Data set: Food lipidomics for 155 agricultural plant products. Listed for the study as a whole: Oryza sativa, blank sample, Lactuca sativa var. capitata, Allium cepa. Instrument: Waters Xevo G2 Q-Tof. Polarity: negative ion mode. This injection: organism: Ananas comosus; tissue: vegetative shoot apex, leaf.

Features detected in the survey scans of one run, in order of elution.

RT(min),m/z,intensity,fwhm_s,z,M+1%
3.57,109.039,8.8e2,13,-,-
3.60,729.454,3.5e2,6,-,-
3.62,957.574,7.2e2,8,-,-
3.62,845.520,5.0e2,8,-,-
3.62,322.715,4.3e2,26,-,-
3.62,759.462,2.9e2,6,-,-
3.63,195.811,7.5e2,7,-,-
3.63,671.466,6.0e2,7,-,-
3.63,673.481,2.2e2,10,-,-
3.64,807.500,7.9e2,11,1,73
3.64,714.502,5.1e2,5,-,-
3.64,320.718,3.6e2,17,-,-
3.64,715.514,3.0e2,4,-,-
3.64,841.534,2.7e2,3,-,-
3.64,111.010,2.6e2,12,-,-
3.65,782.502,7.9e2,8,-,-
3.65,841.454,6.3e2,7,-,-
3.66,829.515,8.4e2,6,-,-
3.66,765.515,7.2e2,2,1,25
3.66,731.490,5.4e2,5,-,-
3.66,915.492,5.0e2,4,-,-
3.70,191.020,6.3e2,3,-,-
3.70,795.493,5.7e2,4,-,-
3.72,846.531,3.6e2,12,-,-
3.72,299.198,3.1e2,9,-,-
3.74,901.513,4.7e2,11,-,-
3.76,173.009,5.8e2,11,-,-
3.79,148.050,3.3e2,17,-,-
3.82,738.501,8.3e2,11,-,-
3.82,765.524,7.2e2,13,-,-
3.85,743.545,8.1e2,10,-,-
3.85,111.006,6.6e2,22,-,-
3.85,982.493,5.5e2,11,-,-
3.85,191.022,4.2e2,16,-,-
3.85,981.477,2.9e2,10,-,-
3.85,672.473,2.1e2,21,-,-
3.87,791.531,6.3e2,10,-,-
3.96,821.416,6.3e2,10,-,-
3.96,865.555,3.8e2,18,-,-
3.99,760.531,7.8e2,6,-,-
4.02,299.201,4.1e2,13,-,-
4.02,144.878,3.5e2,17,-,-
4.05,809.545,7.6e2,8,-,-
4.05,954.587,6.0e2,6,-,-
4.05,322.719,3.7e2,13,-,-
4.08,849.558,7.9e2,7,-,-
4.08,673.485,5.4e2,11,-,-
4.12,696.479,6.4e2,17,-,-
4.12,111.008,6.2e2,11,-,-
4.12,736.519,3.6e2,6,-,-
4.15,774.539,2.4e2,8,-,-
4.15,324.716,2.1e2,17,-,-
4.18,1469.060,5.0e2,9,-,-
4.18,818.528,2.0e2,10,-,-
4.21,279.233,7.5e2,10,-,-
4.24,927.583,6.2e2,6,-,-
4.30,1003.646,7.7e2,9,-,-
4.30,1001.658,7.2e2,15,-,-
4.30,191.018,5.1e2,14,-,-
4.30,616.468,4.6e2,5,-,-
4.33,831.576,8.0e2,12,-,-
4.33,993.635,4.5e2,11,-,-
4.33,850.592,4.0e2,12,-,-
4.36,793.548,5.3e2,10,-,-
4.36,715.523,4.5e2,8,-,-
4.36,299.206,4.4e2,15,-,-
4.38,837.588,8.5e2,4,-,-
4.38,696.466,5.9e2,17,-,-
4.38,915.548,5.0e2,8,-,-
4.43,1103.621,5.5e2,8,-,-
4.43,279.236,3.1e2,10,-,-
4.46,1586.120,3.9e2,14,-,-
4.46,320.713,3.9e2,22,-,-
4.46,101.935,1.9e2,16,-,-
4.49,1585.162,5.6e2,14,-,-
4.49,788.563,4.8e2,10,-,-
4.49,745.546,3.6e2,10,-,-
4.49,869.586,2.6e2,12,-,-
4.49,134.037,2.1e2,13,-,-
4.59,673.471,7.1e2,10,-,-
4.59,142.882,5.5e2,7,-,-
4.59,898.583,4.3e2,8,-,-
4.59,858.610,3.5e2,9,-,-
4.59,796.548,3.3e2,14,-,-
4.59,1590.173,3.2e2,12,-,-
4.62,920.634,7.0e2,9,-,-
4.62,882.562,3.8e2,3,-,-
4.64,1003.662,6.9e2,6,-,-
4.66,843.585,6.4e2,7,-,-
4.66,1514.144,3.0e2,10,-,-
4.66,944.573,2.2e2,10,-,-
4.66,144.886,2.2e2,11,-,-
4.68,762.597,8.1e2,5,1,40
4.68,853.540,5.9e2,6,-,-
4.68,839.593,4.9e2,6,-,-
4.68,1587.165,4.5e2,4,-,-
4.68,1452.996,4.3e2,7,-,-
4.68,930.613,3.2e2,5,-,-
4.69,703.540,8.2e2,3,-,-
4.69,698.491,7.4e2,7,-,-
